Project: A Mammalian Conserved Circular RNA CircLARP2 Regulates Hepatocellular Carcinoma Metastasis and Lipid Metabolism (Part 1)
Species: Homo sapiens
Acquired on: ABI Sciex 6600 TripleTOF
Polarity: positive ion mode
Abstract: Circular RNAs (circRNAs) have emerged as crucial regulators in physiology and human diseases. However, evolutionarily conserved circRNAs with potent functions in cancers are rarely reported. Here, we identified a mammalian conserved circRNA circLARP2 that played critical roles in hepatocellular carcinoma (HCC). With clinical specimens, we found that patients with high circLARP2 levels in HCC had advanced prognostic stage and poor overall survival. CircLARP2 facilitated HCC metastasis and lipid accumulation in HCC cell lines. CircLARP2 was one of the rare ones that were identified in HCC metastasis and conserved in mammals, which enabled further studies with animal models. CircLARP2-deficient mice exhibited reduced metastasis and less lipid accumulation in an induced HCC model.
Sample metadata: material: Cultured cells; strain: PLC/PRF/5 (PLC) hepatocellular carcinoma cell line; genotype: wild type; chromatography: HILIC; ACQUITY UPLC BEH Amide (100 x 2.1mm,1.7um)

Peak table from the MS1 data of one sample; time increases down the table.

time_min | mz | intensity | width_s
18.34 | 998.8892 | 4.1e6 | 6
18.34 | 673.5879 | 4.1e6 | 7
18.34 | 591.5337 | 3.8e6 | 8
18.34 | 857.7909 | 3.4e6 | 4
18.34 | 725.6208 | 3.0e6 | 5
18.36 | 942.8837 | 6.8e6 | 7
18.36 | 852.8359 | 5.7e6 | 6
18.36 | 1064.9550 | 4.5e6 | 9
18.36 | 1090.9711 | 4.1e6 | 6
18.36 | 685.6116 | 3.9e6 | 12
18.36 | 922.8268 | 3.6e6 | 5
18.36 | 994.9165 | 2.6e6 | 11
18.36 | 1050.9197 | 2.2e6 | 4
18.36 | 732.5520 | 1.7e6 | 26
18.37 | 1028.9540 | 1.2e7 | 6
18.37 | 520.5080 | 2.0e6 | 188
18.38 | 1005.8802 | 8.6e6 | 4
18.38 | 617.5504 | 2.3e6 | 10
18.38 | 671.5742 | 1.9e6 | 5
18.38 | 636.5766 | 1.8e6 | 3
18.39 | 675.6277 | 1.4e7 | 6
18.39 | 701.6430 | 1.3e7 | 5
18.39 | 979.8644 | 1.1e7 | 6
18.39 | 1483.3890 | 7.8e6 | 4
18.39 | 1026.9424 | 7.4e6 | 6
18.39 | 1462.3260 | 6.1e6 | 5
18.39 | 372.3607 | 2.7e6 | 6
18.39 | 1213.9900 | 2.7e6 | 4
18.39 | 761.6420 | 2.1e6 | 6
18.39 | 609.5584 | 1.9e6 | 3
18.39 | 1212.9867 | 1.9e6 | 5
18.40 | 257.2257 | 8.0e6 | 6
18.40 | 1102.0277 | 6.2e6 | 4
18.40 | 589.5179 | 3.2e6 | 6
18.40 | 733.6842 | 3.1e6 | 5
18.40 | 951.9075 | 3.1e6 | 4
18.40 | 1018.9141 | 2.8e6 | 3
18.40 | 338.3411 | 2.6e6 | 179
18.40 | 251.2000 | 2.5e6 | 190
18.40 | 261.2569 | 2.4e6 | 4
18.40 | 707.6681 | 2.3e6 | 4
18.40 | 205.1945 | 2.1e6 | 7
18.40 | 1283.0632 | 2.0e6 | 5
18.40 | 995.8374 | 1.9e6 | 5
18.41 | 645.6164 | 2.2e7 | 6
18.41 | 1076.0126 | 1.3e7 | 4
18.41 | 243.2102 | 9.0e6 | 6
18.41 | 1436.3100 | 7.3e6 | 6
18.41 | 259.2414 | 7.3e6 | 5
18.41 | 215.1789 | 7.2e6 | 5
18.41 | 229.1945 | 5.1e6 | 6
18.41 | 247.2414 | 4.1e6 | 3
18.41 | 217.1946 | 3.1e6 | 6
18.41 | 563.5025 | 2.7e6 | 8
18.41 | 673.6464 | 2.6e6 | 6
18.41 | 671.6318 | 2.2e6 | 6
18.41 | 745.6246 | 2.0e6 | 4
18.43 | 944.8986 | 1.5e7 | 6
18.43 | 946.9125 | 1.1e7 | 6
18.43 | 776.7261 | 9.8e6 | 4
18.43 | 923.8369 | 8.9e6 | 5
18.43 | 922.8737 | 8.1e6 | 4
18.43 | 287.2726 | 7.0e6 | 5
18.43 | 901.8557 | 5.0e6 | 5
18.43 | 201.1633 | 4.2e6 | 6
18.43 | 273.2570 | 4.1e6 | 5
18.43 | 203.1790 | 4.0e6 | 5
18.43 | 233.2258 | 3.8e6 | 6
18.43 | 245.2258 | 2.8e6 | 4
18.43 | 219.2101 | 2.8e6 | 6
18.43 | 313.2880 | 2.7e6 | 5
18.43 | 972.9279 | 2.4e6 | 6
18.43 | 913.7961 | 2.4e6 | 5
18.43 | 285.2567 | 2.0e6 | 5
18.43 | 327.3035 | 2.0e6 | 4
18.43 | 299.2726 | 1.9e6 | 6
18.43 | 927.8725 | 1.7e6 | 5
18.44 | 897.8219 | 2.0e7 | 5
18.44 | 537.5231 | 1.6e7 | 6
18.44 | 1405.3412 | 1.1e7 | 4
18.44 | 647.6308 | 9.2e6 | 6
18.44 | 564.5420 | 9.0e6 | 6
18.44 | 875.8401 | 9.0e6 | 4
18.44 | 781.6814 | 5.8e6 | 5
18.44 | 735.6276 | 2.4e6 | 4
18.44 | 1655.5331 | 2.2e6 | 4
18.44 | 803.7447 | 2.2e6 | 4
18.44 | 535.5076 | 2.1e6 | 6
18.44 | 802.7409 | 1.9e6 | 4
18.44 | 1410.2950 | 1.9e6 | 5
18.44 | 698.6793 | 1.8e6 | 3
18.45 | 866.8513 | 2.1e7 | 5
18.45 | 953.8273 | 1.3e7 | 4
18.45 | 828.7574 | 1.0e7 | 5
18.45 | 871.8065 | 8.2e6 | 5
18.45 | 849.8250 | 4.2e6 | 5
18.45 | 833.7113 | 3.8e6 | 4
18.45 | 1411.2980 | 3.4e6 | 4
18.45 | 1380.3293 | 1.8e6 | 3
18.46 | 367.3350 | 8.2e6 | 7
